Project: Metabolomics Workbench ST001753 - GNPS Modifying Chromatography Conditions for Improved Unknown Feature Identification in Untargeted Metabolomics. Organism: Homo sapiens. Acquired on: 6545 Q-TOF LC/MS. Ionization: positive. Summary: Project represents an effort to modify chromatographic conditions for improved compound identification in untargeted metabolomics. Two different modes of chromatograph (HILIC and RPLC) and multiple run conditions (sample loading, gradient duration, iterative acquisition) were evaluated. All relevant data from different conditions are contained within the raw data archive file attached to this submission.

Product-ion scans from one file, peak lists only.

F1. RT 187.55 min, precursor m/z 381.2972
45.034 29
46.067 49
147.073 11
169.064 12
175.109 37
219.206 16
245.107 15
245.888 19
272.864 23
335.195 16
337.150 24
349.227 13
357.042 4
381.295 100

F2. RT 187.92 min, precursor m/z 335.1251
90.973 7
133.061 9
149.020 31
149.066 2
173.045 25
191.114 17
244.899 3
255.227 7
270.062 13
273.798 15
277.140 10
303.158 31
303.228 22
335.125 100

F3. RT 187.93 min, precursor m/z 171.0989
71.086 100
93.063 33
94.973 44
97.939 85
99.984 24
100.988 30
154.084 50

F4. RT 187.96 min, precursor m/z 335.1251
90.976 6
100.111 45
136.988 44
137.028 2
147.046 45
147.103 2
157.081 37
255.866 47
255.915 2
273.149 23
292.183 28
292.235 2
303.226 31
335.123 100

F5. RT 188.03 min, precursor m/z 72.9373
41.039 14
43.018 9
45.035 22
55.056 7
55.935 100
56.124 5
57.054 4
72.937 78

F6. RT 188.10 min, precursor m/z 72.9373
41.039 12
43.002 12
43.018 23
44.050 29
45.034 29
55.935 88
58.063 6
72.937 100

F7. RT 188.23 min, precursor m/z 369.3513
67.055 23
69.069 21
81.070 34
95.086 25
109.101 27
121.101 18
135.118 34
147.117 60
149.133 23
161.132 50
189.160 19
229.194 18
243.210 31
369.348 100

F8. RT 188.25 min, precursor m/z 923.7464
68.996 4
226.949 7
340.039 3
362.924 5
430.915 1
444.862 3
631.487 4
651.796 2
651.859 2
652.890 1
790.987 4
878.727 2
890.165 4
923.746 100

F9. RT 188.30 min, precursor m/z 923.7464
158.963 4
226.946 2
294.934 1
297.097 4
414.818 1
514.873 2
603.538 4
651.865 2
658.957 2
718.850 1
720.879 3
856.563 1
921.072 1
923.744 100

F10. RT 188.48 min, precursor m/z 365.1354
82.071 8
90.976 11
92.982 14
137.032 12
148.982 9
223.938 17
243.097 18
254.866 14
262.206 14
290.799 13
300.855 14
319.265 8
333.207 11
365.137 100

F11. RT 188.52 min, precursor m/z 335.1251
45.033 7
62.981 16
64.977 17
65.011 1
91.054 12
104.991 9
111.118 12
135.022 30
135.048 4
173.050 11
214.245 13
303.114 13
318.146 14
335.123 100

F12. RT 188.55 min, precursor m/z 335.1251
46.066 20
64.977 9
90.973 13
91.053 7
159.116 18
167.082 13
226.893 10
245.156 5
266.923 18
267.193 14
303.221 11
305.029 5
335.123 100

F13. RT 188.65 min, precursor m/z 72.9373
41.039 19
43.019 16
44.050 53
44.075 3
45.034 46
45.520 2
54.945 3
55.934 100
56.051 11
70.066 3
72.937 36

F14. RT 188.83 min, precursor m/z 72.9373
43.036 16
43.053 2
44.013 2
44.049 8
44.607 2
45.033 4
45.225 2
46.064 9
55.054 14
55.934 42
57.237 1
72.937 100

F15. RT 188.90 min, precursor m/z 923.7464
122.057 1
226.946 1
238.074 1
249.151 2
430.918 2
491.410 1
537.489 1
547.338 2
651.776 1
718.843 2
719.800 1
720.804 1
766.694 1
923.747 100

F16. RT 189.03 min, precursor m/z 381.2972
46.067 50
47.068 29
73.040 73
74.095 57
90.976 37
95.084 54
144.064 29
153.052 23
155.026 43
158.961 25
309.307 21
349.196 33
361.101 22
381.300 100

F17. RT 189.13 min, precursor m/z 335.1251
109.063 16
109.086 2
141.092 10
151.107 7
219.174 6
241.041 19
279.061 9
288.961 23
335.126 100

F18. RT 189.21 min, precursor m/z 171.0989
53.948 81
53.977 2
59.032 48
59.061 2
81.041 4
93.974 99
96.937 100
96.976 5
97.938 55

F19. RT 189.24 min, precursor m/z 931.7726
46.066 41
47.068 3
105.067 2
226.945 1
256.961 2
327.229 2
362.916 1
618.824 2
627.535 2
647.494 2
649.515 1
786.665 2
900.585 1
931.770 100

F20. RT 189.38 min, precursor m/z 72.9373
42.034 19
44.051 37
45.034 87
45.063 3
45.347 3
46.749 4
55.934 79
57.128 2
72.937 100

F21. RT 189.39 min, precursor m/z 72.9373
42.999 4
43.018 4
44.012 15
44.050 6
45.034 18
45.121 3
45.177 3
55.935 67
56.049 4
63.697 2
66.176 5
72.938 100

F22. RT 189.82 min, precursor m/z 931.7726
46.046 2
46.066 15
47.069 1
587.209 1
592.822 2
649.508 1
661.122 1
797.487 1
853.395 1
931.768 100

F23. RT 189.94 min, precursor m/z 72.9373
42.034 25
43.019 7
44.050 57
44.979 4
44.997 8
45.014 10
45.034 20
55.934 48
55.960 1
57.033 4
57.058 6
72.938 100

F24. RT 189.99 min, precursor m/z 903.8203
136.119 3
226.949 2
283.283 2
340.292 2
603.533 41
604.536 100
605.545 12
630.553 3
886.792 7
887.845 2
903.818 41

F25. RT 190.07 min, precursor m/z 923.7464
226.953 2
226.979 1
430.914 2
516.800 1
555.009 1
562.302 1
566.972 1
583.879 2
651.545 1
789.976 1
793.889 2
894.740 1
923.744 100

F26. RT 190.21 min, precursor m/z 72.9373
43.017 15
44.050 27
45.015 10
45.034 28
55.935 60
55.962 2
65.183 2
70.063 2
72.937 100

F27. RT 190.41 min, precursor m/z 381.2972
43.056 80
46.065 15
73.037 42
73.055 6
90.977 57
135.000 18
147.079 67
214.893 14
248.038 3
287.008 28
295.180 4
313.188 57
339.918 7
381.297 100

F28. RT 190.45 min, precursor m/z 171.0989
86.945 27
92.964 29
95.086 42
96.937 100
97.941 90
97.972 4
99.944 12
110.954 51
153.031 3

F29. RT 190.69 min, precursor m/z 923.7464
229.926 5
273.046 4
299.839 1
371.943 3
414.868 1
611.499 2
611.933 2
652.835 2
660.796 2
678.963 3
790.988 4
791.981 4
923.743 100

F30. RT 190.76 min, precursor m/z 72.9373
41.039 26
42.035 38
43.017 8
43.145 11
43.294 2
44.013 13
44.050 88
45.034 70
45.781 3
55.935 100
57.058 5
72.937 76
